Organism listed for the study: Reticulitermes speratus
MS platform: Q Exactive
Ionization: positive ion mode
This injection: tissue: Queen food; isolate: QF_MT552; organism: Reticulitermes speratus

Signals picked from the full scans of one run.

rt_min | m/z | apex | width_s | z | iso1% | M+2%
46.82 | 470.8455 | 1.4e5 | 21 | - | - | -
46.82 | 527.8593 | 1.3e5 | 17 | - | - | -
46.82 | 304.1986 | 1.2e5 | 7 | - | - | -
46.82 | 530.9031 | 9.4e4 | 28 | - | - | -
46.82 | 472.8411 | 6.1e4 | 15 | - | - | -
46.82 | 509.8488 | 5.4e4 | 22 | - | - | -
46.82 | 484.8977 | 4.2e4 | 26 | - | - | -
46.85 | 287.2350 | 8.0e4 | 34 | - | - | -
46.85 | 824.7619 | 7.5e4 | 15 | - | - | -
46.85 | 452.2492 | 4.8e4 | 21 | - | - | -
46.85 | 625.2373 | 4.6e4 | 29 | - | - | -
46.85 | 394.2435 | 4.3e4 | 9 | - | - | -
46.88 | 304.2251 | 1.2e5 | 15 | - | - | -
46.88 | 304.2769 | 1.1e5 | 300 | - | - | -
46.88 | 304.2869 | 5.9e4 | 13 | - | - | -
46.92 | 752.7488 | 5.7e4 | 9 | - | - | -
46.92 | 279.2318 | 4.2e4 | 29 | - | - | -
46.95 | 285.2429 | 4.4e4 | 39 | - | - | -
47.01 | 341.1091 | 4.3e4 | 55 | - | - | -
47.05 | 511.3278 | 6.4e4 | 40 | - | - | -
47.08 | 874.7860 | 1.9e5 | 15 | 1 | 67 | -
47.13 | 900.8023 | 2.1e5 | 8 | 1 | 59 | 18
47.13 | 304.3087 | 1.2e5 | 29 | - | - | -
47.13 | 811.7583 | 9.0e4 | 20 | - | - | -
47.19 | 836.7707 | 1.5e5 | 23 | 1 | 68 | -
47.19 | 540.1620 | 5.7e4 | 35 | - | - | -
47.22 | 287.2049 | 1.2e5 | 780 | - | - | -
47.22 | 835.2400 | 4.5e4 | 39 | - | - | -
47.30 | 810.7554 | 1.2e5 | 11 | - | - | -
47.30 | 509.8485 | 5.4e4 | 19 | - | - | -
47.33 | 862.7861 | 1.5e5 | 25 | - | - | -
47.33 | 270.2066 | 4.5e4 | 15 | - | - | -
47.36 | 304.2820 | 8.4e4 | 95 | - | - | -
47.41 | 450.2336 | 4.2e4 | 43 | - | - | -
47.47 | 513.8431 | 2.5e5 | 10 | - | - | -
47.47 | 633.9581 | 1.4e5 | 11 | - | - | -
47.47 | 287.2085 | 9.0e4 | 18 | - | - | -
47.47 | 304.2920 | 6.2e4 | 15 | - | - | -
47.47 | 472.8409 | 5.9e4 | 21 | - | - | -
47.47 | 393.0655 | 5.6e4 | 86 | - | - | -
